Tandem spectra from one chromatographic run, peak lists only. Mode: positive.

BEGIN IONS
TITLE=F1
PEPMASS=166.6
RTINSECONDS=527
152.3 100
166.8 73
148.6 72
104.8 68
134.6 48
120.9 46
119.9 38
122.8 37
122.2 33
108.8 12
END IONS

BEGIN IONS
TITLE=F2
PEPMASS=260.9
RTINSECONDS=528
260.8 100
135.8 15
232.9 7
242.5 5
146.9 5
230.1 5
215.9 4
250.4 4
243.9 3
246.8 3
END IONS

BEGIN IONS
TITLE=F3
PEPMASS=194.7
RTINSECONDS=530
179.4 100
161.7 59
162.7 17
166.7 12
176.6 9
124.6 8
180.7 6
194.7 6
END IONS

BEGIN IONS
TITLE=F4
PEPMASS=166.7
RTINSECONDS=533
120.7 100
152.6 97
134.6 90
166.7 63
148.5 62
151.7 61
136.8 43
104.8 40
133.9 21
150.0 20
END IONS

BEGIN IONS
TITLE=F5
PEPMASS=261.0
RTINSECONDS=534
260.9 100
232.6 14
135.9 13
106.8 4
247.2 3
146.9 3
233.3 3
242.9 3
228.7 2
196.9 2
END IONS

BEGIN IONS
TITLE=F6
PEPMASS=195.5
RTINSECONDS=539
162.7 100
180.7 51
163.7 50
176.8 20
167.4 15
150.4 15
166.8 15
98.1 14
132.7 8
89.6 6
END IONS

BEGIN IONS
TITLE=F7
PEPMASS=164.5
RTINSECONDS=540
146.8 100
164.7 61
119.5 47
149.5 46
150.4 43
132.7 41
131.7 38
104.8 31
136.7 26
152.1 23
END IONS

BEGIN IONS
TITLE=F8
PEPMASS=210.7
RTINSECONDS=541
148.9 100
210.9 31
166.7 28
122.8 12
184.6 7
69.7 7
192.4 6
104.8 6
178.5 4
END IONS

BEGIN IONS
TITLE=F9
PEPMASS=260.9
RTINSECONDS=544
260.8 100
232.8 14
135.8 12
233.7 9
215.4 6
146.8 6
243.7 6
198.2 5
242.5 4
154.9 3
END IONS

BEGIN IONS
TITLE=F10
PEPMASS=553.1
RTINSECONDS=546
553.1 100
342.7 67
243.8 38
439.5 30
238.4 20
523.7 15
324.9 12
240.5 11
266.9 10
466.0 9
END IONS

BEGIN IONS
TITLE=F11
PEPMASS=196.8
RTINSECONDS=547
196.9 100
164.6 21
163.7 11
178.8 10
168.7 8
181.3 6
182.2 5
140.9 5
94.8 5
69.6 4
END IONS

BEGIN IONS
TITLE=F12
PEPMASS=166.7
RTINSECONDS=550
152.4 100
104.9 47
148.7 46
166.8 37
138.6 31
122.5 26
140.3 25
134.6 22
132.6 15
105.6 5
END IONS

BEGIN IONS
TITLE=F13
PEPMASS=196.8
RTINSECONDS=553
196.9 100
163.6 18
168.9 18
182.3 17
164.5 16
181.4 13
178.7 9
180.0 5
136.9 4
154.8 4
END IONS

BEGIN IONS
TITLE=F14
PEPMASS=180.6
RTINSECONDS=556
162.7 100
148.7 36
122.4 26
180.8 25
166.3 14
149.7 10
165.5 10
104.7 8
151.0 6
END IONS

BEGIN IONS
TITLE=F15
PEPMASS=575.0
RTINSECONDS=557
330.9 100
575.0 65
313.8 40
557.2 37
244.7 35
428.2 28
470.0 15
573.4 15
558.1 12
506.8 9
END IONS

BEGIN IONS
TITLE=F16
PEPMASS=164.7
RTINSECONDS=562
132.7 100
150.5 58
149.5 40
146.6 24
120.6 23
164.6 17
103.6 13
133.6 13
104.9 11
119.4 8
END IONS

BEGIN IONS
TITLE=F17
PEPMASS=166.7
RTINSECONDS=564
134.7 100
104.7 39
166.7 35
152.5 33
149.6 25
94.4 20
105.7 14
148.8 13
138.8 12
119.7 9
END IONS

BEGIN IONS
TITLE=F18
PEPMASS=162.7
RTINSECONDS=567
162.8 100
106.5 74
88.6 44
144.6 36
118.9 33
130.6 32
148.5 32
149.6 30
147.5 24
132.9 21
END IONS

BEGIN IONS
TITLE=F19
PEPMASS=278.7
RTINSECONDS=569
204.4 100
148.9 31
259.8 22
165.9 21
269.4 16
262.4 12
166.6 11
264.8 9
247.0 9
264.0 8
END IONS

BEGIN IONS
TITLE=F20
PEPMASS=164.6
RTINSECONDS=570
149.6 100
132.5 93
131.5 71
120.6 69
146.6 53
133.7 44
164.6 41
136.6 31
150.4 29
104.9 24
END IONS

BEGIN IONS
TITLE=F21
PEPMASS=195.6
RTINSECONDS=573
163.6 100
181.3 60
176.8 27
178.0 24
162.6 23
166.8 22
180.5 17
132.7 16
150.7 13
141.7 11
END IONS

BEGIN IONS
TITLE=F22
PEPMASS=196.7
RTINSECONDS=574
196.9 100
163.6 42
168.8 35
164.6 11
181.4 10
182.5 6
69.7 5
178.7 5
179.9 3
151.6 2
END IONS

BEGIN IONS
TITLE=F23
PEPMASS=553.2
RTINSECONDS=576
553.0 100
342.8 35
243.8 27
440.1 14
343.9 9
520.1 8
211.9 7
421.8 7
466.1 6
325.7 6
END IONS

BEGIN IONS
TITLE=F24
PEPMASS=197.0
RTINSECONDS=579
196.9 100
164.5 22
168.8 20
178.7 6
182.3 6
163.7 3
69.7 3
142.0 3
187.5 3
181.3 3
END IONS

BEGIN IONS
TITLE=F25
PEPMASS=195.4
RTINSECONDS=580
180.3 100
162.6 91
163.7 73
172.5 50
176.7 46
132.7 38
88.4 36
166.6 18
181.6 17
150.4 16
END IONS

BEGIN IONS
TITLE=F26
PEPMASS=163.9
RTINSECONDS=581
149.6 100
133.5 72
131.6 39
163.6 22
117.5 20
150.5 17
106.8 14
120.6 12
146.5 12
106.1 12
END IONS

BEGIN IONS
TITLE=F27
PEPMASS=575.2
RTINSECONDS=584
331.0 100
575.0 98
470.0 46
480.1 38
429.0 35
556.8 22
559.3 22
226.0 21
558.0 17
428.1 16
END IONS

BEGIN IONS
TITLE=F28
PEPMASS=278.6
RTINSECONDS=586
148.8 100
204.5 84
166.7 66
260.4 57
213.4 18
270.0 15
206.9 12
263.7 10
247.5 9
181.3 8
END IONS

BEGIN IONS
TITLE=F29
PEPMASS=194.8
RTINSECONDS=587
179.6 100
162.6 93
161.6 89
195.1 27
166.7 21
180.5 18
176.1 18
88.9 15
176.8 14
178.7 10
END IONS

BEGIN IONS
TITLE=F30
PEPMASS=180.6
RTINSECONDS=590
162.7 100
180.9 65
104.6 33
122.6 29
148.5 17
158.2 17
150.4 17
69.6 15
149.4 15
152.5 14
END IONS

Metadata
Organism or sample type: Pseudomonas aeruginosa
Acquired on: LCQ Advantage
Strain: PA14
Treatment: taurolithocholic acid (TLCA)
Title: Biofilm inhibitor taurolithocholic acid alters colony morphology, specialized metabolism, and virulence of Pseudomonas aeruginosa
